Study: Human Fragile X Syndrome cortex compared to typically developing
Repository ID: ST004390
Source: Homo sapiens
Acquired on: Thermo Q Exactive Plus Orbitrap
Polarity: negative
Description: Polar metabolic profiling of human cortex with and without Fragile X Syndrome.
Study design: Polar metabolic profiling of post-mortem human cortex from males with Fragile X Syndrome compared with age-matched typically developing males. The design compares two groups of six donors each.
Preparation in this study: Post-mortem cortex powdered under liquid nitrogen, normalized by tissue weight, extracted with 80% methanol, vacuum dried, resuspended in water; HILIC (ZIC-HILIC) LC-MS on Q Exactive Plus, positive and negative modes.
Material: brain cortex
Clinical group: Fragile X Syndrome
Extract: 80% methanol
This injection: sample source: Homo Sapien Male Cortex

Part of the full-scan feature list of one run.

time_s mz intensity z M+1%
5 94.979 1.5e6 - -
12 106.040 2.2e6 - -
12 83.024 6.9e5 - -
14 94.979 1.4e6 - -
14 107.035 6.6e5 - -
17 89.023 2.3e6 - -
20 94.979 1.4e6 - -
27 132.056 5.2e5 - -
28 106.040 3.1e6 - -
28 107.035 8.9e5 - -
28 83.024 8.2e5 - -
28 109.040 5.4e5 1 7
28 145.051 4.5e5 1 11
36 89.023 2.4e6 - -
36 102.055 4.3e5 1 5
37 130.086 5.3e5 - -
37 132.056 3.7e5 1 11
42 89.023 2.1e6 - -
49 107.035 7.3e5 1 4
52 106.040 2.4e6 1 6
52 89.023 2.4e6 - -
52 109.040 4.2e5 1 4
52 83.024 4.2e5 - -
52 145.051 3.7e5 1 7
52 102.055 3.6e5 - -
53 107.035 6.2e5 - -
59 102.055 3.7e5 - -
62 132.056 4.7e5 - -
65 102.055 3.6e5 1 8
68 89.023 2.4e6 - -
68 76.969 4.7e5 - -
74 76.969 4.8e5 - -
74 83.024 4.8e5 - -
81 107.035 8.5e5 - -
84 76.969 4.3e5 - -
85 473.283 2.8e6 1 30
85 885.552 1.8e6 1 51
85 834.531 1.5e6 - -
85 835.535 1.4e6 1 51
85 806.547 8.1e5 1 53
85 857.520 4.0e5 1 53
86 392.761 5.8e5 2 46
87 788.546 5.3e6 1 48
87 393.769 3.3e6 2 44
87 888.626 3.1e6 1 55
87 904.619 1.5e6 1 59
87 786.530 1.0e6 1 47
87 892.619 7.3e5 1 56
87 902.642 7.1e5 1 56
87 416.761 5.6e5 2 51
87 878.604 4.2e5 1 55
87 838.561 3.9e5 1 48
87 690.905 5.0e5 2 80
88 906.636 1.3e6 1 57
88 339.200 1.1e6 1 20
88 561.380 4.2e5 1 37
90 83.024 5.8e5 - -
90 916.658 4.0e5 1 53
91 771.932 4.4e6 2 81
91 785.948 3.9e6 2 78
91 734.914 3.8e6 2 82
91 748.929 1.2e6 2 77
93 358.242 8.3e5 - -
94 850.469 2.1e6 2 84
94 952.501 8.3e5 2 108
94 283.264 6.2e6 1 19
95 325.184 1.8e6 1 20
95 836.454 1.5e6 2 91
95 938.485 5.2e5 2 95
95 531.273 3.7e5 - -
96 311.169 2.3e6 1 19
96 297.153 9.7e5 1 20
97 103.557 1.4e6 - -
97 103.501 1.1e6 - -
97 101.944 7.5e5 - -
97 103.555 4.3e5 - -
97 265.148 1.9e6 1 13
97 483.274 4.5e5 1 27
98 255.233 1.2e7 1 19
98 509.289 1.6e6 1 27
98 102.000 7.5e5 - -
100 103.501 1.5e6 - -
100 930.489 6.4e5 - -
101 931.496 3.0e7 2 98
101 917.481 1.7e7 2 96
101 103.557 1.5e6 - -
101 568.269 1.1e6 - -
101 103.613 9.4e5 - -
101 101.944 9.1e5 - -
101 916.473 6.4e5 2 82
101 924.488 6.0e5 2 87
101 103.499 5.0e5 - -
101 599.321 1.5e7 1 30
101 522.284 1.3e6 - -
101 524.300 1.0e6 - -
101 598.309 7.6e5 - -
101 611.317 3.9e5 1 30
103 619.289 2.9e6 1 31
103 945.511 1.5e6 2 111
103 620.661 7.4e5 3 112
103 930.991 6.3e5 - -
104 89.023 2.3e6 - -
104 199.170 1.6e6 1 16
104 248.080 4.1e5 2 31
104 611.651 3.9e5 - -
104 571.289 3.6e6 1 30
104 597.305 2.4e6 - -
106 185.154 5.3e5 1 14
106 569.273 4.8e5 - -
106 103.555 3.8e5 - -
106 269.139 3.6e5 - -
107 211.133 7.6e5 1 13
108 171.138 1.1e6 1 13
108 209.154 6.7e5 1 15
110 157.122 1.6e7 1 10
110 106.040 2.2e6 - -
110 253.145 7.4e5 1 17
110 109.039 4.1e5 - -
111 731.697 4.4e6 3 115
111 409.236 3.8e5 1 22
112 556.326 8.4e5 - -
113 722.353 1.8e6 3 112
116 143.107 2.2e6 1 9
117 163.076 3.6e6 1 11
119 242.176 7.0e5 1 13
119 303.139 1.3e6 1 13
120 187.006 1.8e6 - -
120 251.083 7.6e5 - -
121 78.744 1.1e6 - -
121 129.091 9.3e5 1 8
121 717.022 8.2e5 3 132
121 78.781 6.7e5 - -
121 707.678 5.5e5 3 106
121 735.708 3.9e5 3 131
122 632.047 7.2e5 2 41
122 631.796 5.3e5 2 98
122 290.088 4.2e5 1 12
123 717.694 3.8e7 3 111
123 708.350 1.8e7 3 111
123 727.037 3.4e6 3 107
123 603.785 1.3e6 2 75
123 237.124 1.1e6 1 11
123 78.707 9.5e5 - -
123 614.286 8.2e5 2 84
123 79.856 7.8e5 - -
123 285.126 7.5e5 1 16
123 713.022 6.4e5 3 109
123 165.055 6.4e5 - -
123 79.818 4.3e5 - -
123 611.043 3.3e6 2 47
123 610.792 2.7e6 2 97
123 621.545 1.9e6 2 42
123 621.294 1.6e6 2 97
123 236.093 1.6e6 1 17
123 604.035 1.3e6 2 42
123 614.537 8.5e5 2 49
123 647.317 4.7e5 3 91
123 229.155 4.0e5 1 11
123 618.051 3.7e5 2 43
124 202.108 2.3e6 1 10
124 115.075 1.7e6 - -
124 814.726 6.4e5 3 138
134 220.065 3.7e5 1 9
136 102.055 3.8e5 - -
136 128.034 3.6e5 - -
140 76.969 3.7e5 - -
142 172.991 3.6e5 - -
145 106.040 1.5e6 - -
145 166.053 7.7e5 - -
145 132.056 3.6e5 1 11
146 102.055 3.7e5 - -
149 166.053 7.4e5 - -
149 76.969 3.9e5 - -
152 89.023 2.3e6 - -
153 106.040 1.3e6 - -
158 94.979 1.0e6 - -
162 106.040 1.3e6 - -
165 94.979 1.1e6 - -
165 76.969 4.0e5 - -
171 89.023 2.2e6 - -
171 106.040 2.0e6 - -
171 121.040 8.1e5 - -
171 107.035 7.7e5 - -
172 83.024 4.0e5 - -
175 94.979 1.0e6 - -
175 109.040 4.1e5 - -
177 166.053 7.8e5 - -
179 190.054 3.3e6 - -
182 89.023 2.3e6 - -
182 121.040 1.9e6 1 7
184 121.028 4.6e5 1 8
185 76.969 3.9e5 - -
188 106.040 1.6e6 - -
188 166.053 8.1e5 - -
188 157.122 8.0e5 - -
191 94.979 1.1e6 - -
195 89.023 2.2e6 - -
198 106.040 1.1e6 - -
198 102.055 4.6e5 - -
200 89.023 2.5e6 - -
